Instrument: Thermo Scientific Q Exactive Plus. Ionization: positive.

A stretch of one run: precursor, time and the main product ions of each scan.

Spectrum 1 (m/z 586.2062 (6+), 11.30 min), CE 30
strong (>30%): 243.1517 243.6521 251.6649 265.1647 273.6781 281.1024 283.1751 285.5154 309.1927 325.1286 327.2004 525.6321 531.3083 545.9841 580.8654 581.3408 583.5355 753.4745

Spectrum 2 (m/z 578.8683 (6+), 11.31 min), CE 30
strong (>30%): 238.0796 243.1519 251.6647 265.1651 273.6778 283.1756 309.1914 327.2032 353.2184 573.1932
medium (5-30%): 243.6521 256.1644 300.1913 371.2271 397.2440 415.2543 547.3330 560.4067

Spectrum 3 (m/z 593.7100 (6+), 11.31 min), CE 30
strong (>30%): 251.6650 265.1648 273.6774 283.1750 295.6917 309.1920 327.2016 353.2191 371.2285 415.2542 459.2798 587.8687 588.2039 590.8745
medium (5-30%): 256.1638 397.2423 503.3100 590.7081

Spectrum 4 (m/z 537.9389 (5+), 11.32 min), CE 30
strong (>30%): 193.0496 199.1255 221.1386 237.0762 243.1517 265.1649 281.1024 325.1291
medium (5-30%): 199.6273 205.1070 219.1232 221.6398 229.6515 243.6510 251.6648 283.1760 591.3627 635.3934

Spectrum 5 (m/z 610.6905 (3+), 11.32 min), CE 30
strong (>30%): 133.0859 177.1122 193.0496 237.0760
medium (5-30%): 131.0703 146.0942 149.0234 155.0990 168.1069 175.0966 199.1252 221.1386 229.6514 238.0793 243.1512 251.6644 281.1021 325.1292

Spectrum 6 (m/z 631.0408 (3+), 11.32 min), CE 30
strong (>30%): 133.0859 193.0496 237.0759
medium (5-30%): 149.0235 177.1121 199.1251 221.1388 229.6519 238.0793 251.6646 281.1022 325.1284 625.3666 631.0421 819.5114 820.0140
weak (<5%): 194.0529 243.1514

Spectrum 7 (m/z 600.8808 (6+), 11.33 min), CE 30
strong (>30%): 251.6650 265.1651 273.6778 281.1025 283.1755 309.1899 325.1275 327.2009 353.2175 369.1541 531.3117 545.9855 546.3193 596.0153
medium (5-30%): 295.6905 560.6603 775.4888 782.4802

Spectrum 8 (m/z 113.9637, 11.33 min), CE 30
strong (>30%): 97.4267
medium (5-30%): 94.2615

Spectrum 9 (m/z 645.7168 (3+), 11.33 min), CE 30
strong (>30%): 133.0859 193.0497 237.0761
medium (5-30%): 149.0235 177.1123 194.0530 199.1254 221.1388 238.0794 281.1022 325.1288 640.3762 645.7189 841.5240 842.0276
weak (<5%): 251.6647 369.1548 640.0422

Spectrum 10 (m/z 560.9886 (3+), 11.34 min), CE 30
strong (>30%): 133.0859 149.0235 177.1122 193.0496 237.0760
medium (5-30%): 124.0807 131.0702 146.0937 155.0990 176.0757 198.0889 199.1253 221.1386 243.1517 265.1650 281.1023 325.1285 369.1551

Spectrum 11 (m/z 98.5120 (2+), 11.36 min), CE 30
strong (>30%): 67.8000 81.0703
medium (5-30%): 55.0550 57.9355 67.8039 70.0658 71.0498 72.9378 79.0547 87.0043 88.0047 97.0098 98.5122 113.9636 131.9743 135.1691 149.1147 166.5797

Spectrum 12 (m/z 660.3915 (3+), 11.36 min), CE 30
strong (>30%): 193.0498 237.0762
medium (5-30%): 149.0236 155.0992 177.1124 199.1255 221.1389 229.6523 238.0794 243.1519 251.6649 281.1024 325.1289 654.7182 655.0527 660.3949 863.5389 864.0394

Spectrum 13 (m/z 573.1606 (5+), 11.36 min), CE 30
strong (>30%): 199.1254 221.1389 243.1519 569.9586 570.1568
medium (5-30%): 205.1071 221.6408 229.6524 237.0759 243.6508 251.6651 265.1654 281.1028 283.1754 325.1290 567.0004 569.7563 679.4225

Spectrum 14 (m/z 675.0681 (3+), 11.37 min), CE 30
strong (>30%): 193.0497 237.0761
medium (5-30%): 149.0235 177.1123 194.0530 199.1254 221.1388 229.6519 238.0795 281.1024 325.1286 369.1548 669.3934 669.7272 675.0682 885.5505 886.0520
weak (<5%): 251.6650

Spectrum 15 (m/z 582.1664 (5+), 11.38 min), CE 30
strong (>30%): 221.1388 237.0762 243.1517 281.1026
medium (5-30%): 199.6270 221.6402 229.6523 243.6525 251.6647 265.1648 283.1754 309.1919 325.1295 327.2018 353.2176 415.2551 578.7626 723.4471

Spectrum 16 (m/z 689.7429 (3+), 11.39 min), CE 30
strong (>30%): 193.0498 237.0761
medium (5-30%): 149.0236 177.1123 199.1253 221.1388 238.0794 281.1024 325.1288 369.1548 684.0688 684.4026 689.7451 907.5640 908.0649
weak (<5%): 194.0532 243.1516 251.6647

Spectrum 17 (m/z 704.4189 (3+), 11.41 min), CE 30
strong (>30%): 193.0498 237.0761
medium (5-30%): 149.0236 177.1124 194.0530 199.1255 221.1388 238.0797 281.1025 325.1288 369.1549 698.7461 699.0787 699.4136 704.4203 929.5780 930.0788
weak (<5%): 930.5790

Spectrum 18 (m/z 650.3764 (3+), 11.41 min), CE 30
strong (>30%): 149.0236 177.1124 193.0498 237.0762 281.1025
medium (5-30%): 146.0940 175.0966 176.0755 199.1254 221.1387 238.0797 251.0555 295.0827 325.1284 369.1551 639.0279 650.3780 848.5120

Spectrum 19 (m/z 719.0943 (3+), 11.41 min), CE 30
strong (>30%): 193.0498 237.0761
medium (5-30%): 149.0236 177.1123 194.0530 221.1388 229.6521 238.0795 251.6649 273.6779 281.1024 325.1289 369.1546 713.4191 713.7532 719.0932 951.5904 952.0925

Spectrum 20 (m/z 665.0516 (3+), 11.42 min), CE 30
strong (>30%): 177.1122 193.0498 237.0761
medium (5-30%): 146.0941 149.0235 175.0968 194.0531 199.1249 221.1389 238.0794 251.0554 281.1024 295.0815 325.1288 369.1554 665.0536 870.5306 871.0281

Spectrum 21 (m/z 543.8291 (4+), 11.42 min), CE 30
strong (>30%): 177.1124 193.0498 237.0761
medium (5-30%): 155.0993 168.1068 194.0530 199.1252 221.1389 229.6521 238.0796 243.1519 251.6640 265.1650 281.1021 325.1290 719.0947 719.4316 719.7618

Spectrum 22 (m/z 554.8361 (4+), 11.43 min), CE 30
strong (>30%): 177.1122 193.0497 237.0762
medium (5-30%): 155.0994 176.0759 194.0531 199.1254 221.1389 229.6525 238.0795 243.1519 281.1022 325.1289 369.1551 413.1814 546.7922 734.1055 734.4403

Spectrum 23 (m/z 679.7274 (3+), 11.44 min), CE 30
strong (>30%): 149.0236 177.1123 193.0498 237.0762 281.1025
medium (5-30%): 168.1069 175.0966 194.0533 199.1255 221.1388 238.0798 243.1517 251.0551 295.0819 325.1289 369.1552 679.7297 892.5417

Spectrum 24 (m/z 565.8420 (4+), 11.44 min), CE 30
strong (>30%): 177.1124 193.0498 237.0762
medium (5-30%): 176.0759 194.0534 199.1254 221.1387 229.6524 238.0797 243.1513 251.6647 265.1641 281.1027 325.1295 369.1544 748.4455 748.7800
weak (<5%): 175.0965

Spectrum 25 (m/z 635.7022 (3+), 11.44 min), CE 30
strong (>30%): 133.0860 177.1123 193.0498 237.0761 281.1025
medium (5-30%): 131.0703 146.0938 149.0235 155.0993 175.0970 176.0759 198.0886 199.1254 221.1389 325.1287 369.1555 630.3615 635.7028

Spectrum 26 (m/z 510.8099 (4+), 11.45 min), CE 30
strong (>30%): 149.0235 176.0759 177.1123 193.0497 199.1256 221.1388 237.0760 281.1022 309.0970 325.1290 369.1549
medium (5-30%): 154.0628 155.0992 198.0889 413.1812 413.7264 435.7390 456.3120

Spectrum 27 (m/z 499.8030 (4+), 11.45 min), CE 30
strong (>30%): 149.0234 176.0758 177.1124 193.0496 221.1387 237.0764 281.1021 325.1285 369.1561
medium (5-30%): 154.0626 198.0891 199.1255 243.1514 280.9901 413.1808 431.0054 474.0241 483.3164

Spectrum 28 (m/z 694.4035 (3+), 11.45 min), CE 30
strong (>30%): 149.0234 177.1122 193.0496 237.0760 281.1024 694.4061
medium (5-30%): 176.0756 199.1254 221.1386 238.0793 251.0547 295.0827 325.1288 339.1068 369.1551 683.0585 689.0662 915.0596

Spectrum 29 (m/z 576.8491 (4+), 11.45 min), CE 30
strong (>30%): 177.1122 193.0497 237.0760
medium (5-30%): 176.0755 194.0528 199.1254 221.1386 229.6521 238.0795 243.1518 251.6645 273.6781 281.1022 325.1288 369.1546 413.1805 568.8051 763.4551

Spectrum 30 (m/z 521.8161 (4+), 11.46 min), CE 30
strong (>30%): 149.0235 176.0758 177.1122 193.0497 198.0888 221.1390 237.0763 281.1025 325.1283 369.1544
medium (5-30%): 146.0939 155.0990 199.1252 243.1524 251.1195 295.1460 317.1598 413.1813

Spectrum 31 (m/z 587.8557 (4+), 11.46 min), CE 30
strong (>30%): 177.1121 193.0496 237.0759
medium (5-30%): 194.0530 199.1253 221.1385 229.6519 238.0794 243.1512 265.1643 281.1023 325.1286 369.1552 583.8507 584.0991 777.7980 778.1306 778.4629

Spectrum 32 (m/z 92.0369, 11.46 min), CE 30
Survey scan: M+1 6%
strong (>30%): 52.0189 89.0020
medium (5-30%): 59.9313

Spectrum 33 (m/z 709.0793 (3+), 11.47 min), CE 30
strong (>30%): 149.0234 193.0497 237.0760
medium (5-30%): 176.0755 177.1123 194.0529 199.1253 221.1388 238.0792 251.0549 281.1024 295.0808 325.1286 369.1543 697.7361 703.7366 709.0780 937.0709

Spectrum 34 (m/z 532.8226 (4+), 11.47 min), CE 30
strong (>30%): 149.0235 176.0757 177.1122 193.0497 198.0889 221.1387 237.0760 281.1022 325.1288 369.1539 435.7390
medium (5-30%): 154.0623 155.0994 199.1253 229.6524 243.1514 413.1807 413.7261

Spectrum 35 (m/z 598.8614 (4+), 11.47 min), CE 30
strong (>30%): 177.1123 193.0497 237.0760
medium (5-30%): 176.0757 194.0534 199.1255 221.1388 229.6516 238.0795 243.1519 281.1024 325.1281 369.1548 471.7493 590.8181 594.8569 595.1066 792.8055

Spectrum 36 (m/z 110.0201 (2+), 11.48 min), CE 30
strong (>30%): 57.3715 68.6004 69.8601 80.2506 97.4230 120.4246 175.7070 190.6329 209.0243

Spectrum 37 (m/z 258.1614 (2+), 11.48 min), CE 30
strong (>30%): 57.0706 67.8076 69.0704 85.0286 148.5969 162.1127
medium (5-30%): 60.0814 71.0861 81.0703 83.0858 86.9902 88.0394 97.1011 97.4217 121.0646 135.0804 141.5889 394.2965

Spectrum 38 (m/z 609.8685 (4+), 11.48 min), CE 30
strong (>30%): 177.1123 193.0498 237.0761
medium (5-30%): 176.0755 194.0533 199.1254 221.1387 229.6521 238.0793 243.1518 265.1653 273.6783 281.1024 325.1287 369.1553 605.8642 606.1154 807.4821

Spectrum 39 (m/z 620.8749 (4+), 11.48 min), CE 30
strong (>30%): 177.1123 193.0497 237.0761
medium (5-30%): 176.0756 194.0533 199.1255 221.1388 229.6521 238.0796 243.1516 281.1024 325.1287 369.1554 612.8316 616.6212 616.8711 617.1206 743.4659

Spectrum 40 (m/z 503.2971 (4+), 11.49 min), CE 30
strong (>30%): 149.0234 177.1122 193.0498 237.0762 281.1022 325.1286
medium (5-30%): 146.0939 154.0630 155.0996 175.0970 176.0759 176.5779 194.0530 198.0891 199.1256 221.1388 369.1530 413.1811

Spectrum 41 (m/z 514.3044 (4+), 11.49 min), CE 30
strong (>30%): 149.0235 176.0757 177.1122 193.0496 198.0890 221.1386 237.0762 281.1021 325.1282 369.1542
medium (5-30%): 146.0934 154.0621 155.0991 175.0960 199.1252 243.1515 282.1052 413.1814

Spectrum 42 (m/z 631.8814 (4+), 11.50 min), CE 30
strong (>30%): 177.1122 193.0496 237.0760
medium (5-30%): 175.0964 194.0531 199.1253 221.1387 229.6519 238.0793 243.1517 251.6648 281.1021 325.1282 369.1546 627.6256 627.8767 628.1264 758.1385

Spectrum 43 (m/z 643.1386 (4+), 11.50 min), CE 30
strong (>30%): 177.1122 193.0496 237.0759
medium (5-30%): 194.0530 199.1252 221.1385 229.6519 238.0793 243.1516 251.6646 281.1022 325.1286 369.1545 638.6327 638.8824 639.1323 643.1378 772.8133

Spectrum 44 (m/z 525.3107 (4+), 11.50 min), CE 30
strong (>30%): 149.0234 177.1122 193.0497 221.1383 237.0759 281.1021 325.1284 369.1544
medium (5-30%): 146.0938 154.0623 155.0994 176.0754 198.0882 199.1250 243.1522 265.0710 309.0976 413.1802

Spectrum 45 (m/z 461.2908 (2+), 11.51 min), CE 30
strong (>30%): 89.0597 110.0362 121.0646 133.0859
medium (5-30%): 67.9268 73.0289 80.0547 87.0441 88.0233 97.4235 102.0676 130.0652 165.0908 177.1120 193.0489 221.1387 237.0759 333.1447

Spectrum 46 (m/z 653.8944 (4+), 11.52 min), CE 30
strong (>30%): 193.0496 237.0759
medium (5-30%): 194.0530 199.1253 221.1387 229.6519 238.0791 243.1518 251.6647 281.1021 325.1284 369.1555 649.6372 649.8898 650.1401 653.8965 787.1597 787.4902

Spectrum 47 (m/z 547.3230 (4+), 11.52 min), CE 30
strong (>30%): 177.1121 193.0496 221.1387 237.0760 281.1021 325.1285
medium (5-30%): 154.0626 175.0966 176.0754 194.0531 198.0886 199.1253 243.1509 265.0702 283.1751 309.0972 369.1547 413.1806

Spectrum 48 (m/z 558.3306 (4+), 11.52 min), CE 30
strong (>30%): 177.1120 193.0495 221.1384 237.0760 281.1022 325.1281 369.1544
medium (5-30%): 154.0625 155.0987 168.1069 175.0964 176.0756 198.0886 199.1251 243.1515 265.1649 282.1069 413.1808

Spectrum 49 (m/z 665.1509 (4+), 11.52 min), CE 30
strong (>30%): 193.0496 237.0759 281.1022
medium (5-30%): 194.0529 199.1253 221.1386 229.6518 238.0795 243.1518 325.1284 369.1548 656.8573 660.6448 660.8956 661.1451 661.3953 665.1513 802.1696

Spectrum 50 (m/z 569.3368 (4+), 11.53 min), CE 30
strong (>30%): 177.1122 193.0497 221.1388 237.0761 281.1024 325.1286
medium (5-30%): 175.0964 176.0755 194.0532 198.0889 199.1251 220.1026 238.0795 243.1519 265.1648 283.1761 369.1548 413.1796

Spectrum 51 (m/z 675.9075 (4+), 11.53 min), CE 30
strong (>30%): 193.0497 237.0760
medium (5-30%): 194.0529 199.1252 221.1386 238.0793 243.1518 281.1022 325.1287 369.1551 634.3835 671.6532 671.9031 672.1515 672.4041 675.9111 816.5111 816.8440

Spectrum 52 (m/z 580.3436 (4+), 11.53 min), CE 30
strong (>30%): 177.1123 193.0497 221.1387 237.0761 281.1023
medium (5-30%): 168.1069 175.0968 176.0756 194.0531 198.0890 199.1255 238.0793 243.1515 251.6646 283.1750 325.1285 369.1548 413.1814

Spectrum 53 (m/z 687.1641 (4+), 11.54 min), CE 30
strong (>30%): 193.0497 237.0761 281.1023
medium (5-30%): 194.0529 198.0888 199.1256 221.1388 229.6521 238.0796 243.1518 325.1288 369.1545 413.1806 678.8727 682.6598 682.9087 683.1583 687.1661

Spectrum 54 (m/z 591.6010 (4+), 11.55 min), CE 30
strong (>30%): 177.1123 193.0497 221.1388 237.0761 281.1022 325.1287
medium (5-30%): 175.0965 176.0756 194.0527 198.0888 199.1254 238.0790 243.1515 265.1651 343.1658 369.1554 413.1814 587.3453

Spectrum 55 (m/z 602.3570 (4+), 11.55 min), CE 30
strong (>30%): 177.1124 193.0498 221.1387 237.0761 281.1024 325.1290
medium (5-30%): 175.0968 176.0757 198.0889 199.1253 229.6523 238.0794 243.1517 265.1648 369.1546 413.1808 598.0997 598.3508

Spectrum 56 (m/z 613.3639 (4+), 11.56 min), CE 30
strong (>30%): 177.1122 193.0497 221.1388 237.0761 281.1024 325.1287
medium (5-30%): 175.0965 176.0758 194.0533 198.0890 199.1255 238.0794 243.1518 251.6653 282.1056 369.1551 413.1806 609.6076

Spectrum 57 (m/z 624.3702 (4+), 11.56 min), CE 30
strong (>30%): 177.1123 193.0497 237.0761 281.1024
medium (5-30%): 175.0967 176.0758 194.0531 198.0888 199.1253 221.1389 238.0797 243.1519 265.1646 283.1753 325.1287 369.1546 413.1798 620.3651

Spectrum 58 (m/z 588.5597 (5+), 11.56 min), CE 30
strong (>30%): 237.0761 281.1024
medium (5-30%): 221.1387 221.6409 229.6520 238.0793 243.1520 265.1647 283.1752 325.1288 355.2647 369.1544 373.2744 413.1804 464.1352 585.1563 731.1954 731.4444

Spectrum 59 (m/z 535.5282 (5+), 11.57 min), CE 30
strong (>30%): 193.0497 237.0761 281.1023 325.1288 385.0922 429.1185 517.1712
medium (5-30%): 198.0888 199.1253 221.1389 238.0796 341.0662 369.1546 386.0960 413.1809 430.1219 473.1448 518.1738

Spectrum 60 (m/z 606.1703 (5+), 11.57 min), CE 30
strong (>30%): 237.0762 281.1024
medium (5-30%): 221.1388 238.0795 243.1516 251.6647 265.1651 282.1058 283.1750 325.1289 369.1552 413.1807 602.7646 602.9661 753.2080
weak (<5%): 307.1185 309.1909 753.4592

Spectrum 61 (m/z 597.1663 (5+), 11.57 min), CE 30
strong (>30%): 237.0761 281.1024
medium (5-30%): 221.1389 221.6400 238.0797 243.1519 251.6645 265.1648 282.1051 325.1286 369.1550 413.1806 590.3601 590.5527 593.7615 593.9594 742.1996 742.4500

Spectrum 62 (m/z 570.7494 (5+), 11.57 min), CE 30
strong (>30%): 199.1253 221.1388 237.0761 281.1023 325.1288
medium (5-30%): 198.0891 220.1024 229.6521 238.0795 243.1518 251.6652 265.1651 282.1055 283.1755 327.2007 369.1553 413.1811 564.1419

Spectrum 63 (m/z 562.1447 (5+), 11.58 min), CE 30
strong (>30%): 193.0498 199.1253 221.1386 237.0761 281.1023 325.1288 369.1550
medium (5-30%): 194.0533 198.0890 220.1020 238.0790 243.1519 251.6646 265.1653 282.1055 283.1751 326.1324 413.1804

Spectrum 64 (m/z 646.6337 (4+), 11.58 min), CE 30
strong (>30%): 193.0497 221.1387 237.0761 281.1023 325.1285
medium (5-30%): 194.0530 198.0887 199.1255 229.6521 238.0799 243.1519 265.1645 369.1549 413.1800 642.1285 642.3784 642.6287 646.6330

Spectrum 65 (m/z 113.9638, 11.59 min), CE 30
strong (>30%): 67.8359 67.8401 97.4216
medium (5-30%): 51.1027 52.2896 63.0262 66.1636 70.4248 90.9673 97.4281

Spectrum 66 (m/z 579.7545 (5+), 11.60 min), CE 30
strong (>30%): 199.1252 221.1385 237.0759 281.1022 325.1284
medium (5-30%): 220.1021 221.6404 238.0794 243.1517 263.0918 265.1645 282.1055 283.1750 327.1999 369.1547 385.0920 413.1824 429.1180

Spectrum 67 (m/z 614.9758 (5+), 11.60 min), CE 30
strong (>30%): 221.1385 237.0760 281.1023 325.1284
medium (5-30%): 221.6403 229.6520 238.0792 243.1513 251.6647 265.1650 282.1057 283.1751 369.1544 413.1806 608.1639 608.3711 611.5716 611.7692

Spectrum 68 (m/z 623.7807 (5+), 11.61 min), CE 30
strong (>30%): 221.1387 237.0760 281.1022
medium (5-30%): 221.6402 229.6521 238.0792 243.1518 251.6647 265.1649 282.1057 283.1745 309.1916 325.1286 369.1546 413.1801 468.2138 605.2955 620.3744

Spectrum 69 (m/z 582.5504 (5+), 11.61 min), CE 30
strong (>30%): 221.1386 237.0760 281.1022 325.1287 369.1550
medium (5-30%): 199.6270 220.1018 229.6521 238.0795 243.1514 251.6649 265.1645 282.1061 283.1756 309.1921 326.1319 327.2006 413.1808

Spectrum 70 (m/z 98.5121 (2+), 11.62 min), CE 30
strong (>30%): 68.1724 72.9377 79.0546 81.0701
medium (5-30%): 53.0393 54.2119 55.0549 56.9428 57.9355 70.0659 71.0497 87.0041 90.9478 98.5117 113.9637 131.9742 162.7371 178.1502

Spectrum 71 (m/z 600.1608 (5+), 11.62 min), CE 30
strong (>30%): 221.1386 237.0760 281.1022 325.1287
medium (5-30%): 220.1016 221.6400 229.6518 238.0790 243.1516 251.6646 265.1645 282.1062 283.1752 309.1916 327.2014 369.1551 413.1808 457.2047

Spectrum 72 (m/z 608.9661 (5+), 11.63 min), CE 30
strong (>30%): 221.1387 237.0760 281.1023 325.1286
medium (5-30%): 220.1022 221.6403 229.6515 238.0796 243.1514 265.1649 282.1061 283.1753 326.1327 369.1548 413.1809 457.2061 591.3616 605.5587

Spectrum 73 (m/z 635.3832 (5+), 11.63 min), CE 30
strong (>30%): 221.1386 237.0760 281.1023 325.1287
medium (5-30%): 220.1026 229.6519 238.0791 243.1517 265.1647 282.1059 283.1751 309.1903 327.2021 369.1547 413.1806 631.9751 632.3804 635.3909

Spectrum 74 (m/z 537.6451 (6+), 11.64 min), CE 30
strong (>30%): 221.1386 237.0760 281.1022 325.1283 369.1545
medium (5-30%): 243.1511 263.0912 265.1648 282.1065 283.1742 326.1306 339.6705 361.6847 405.7102 413.1812 457.2063 531.9709 532.3035
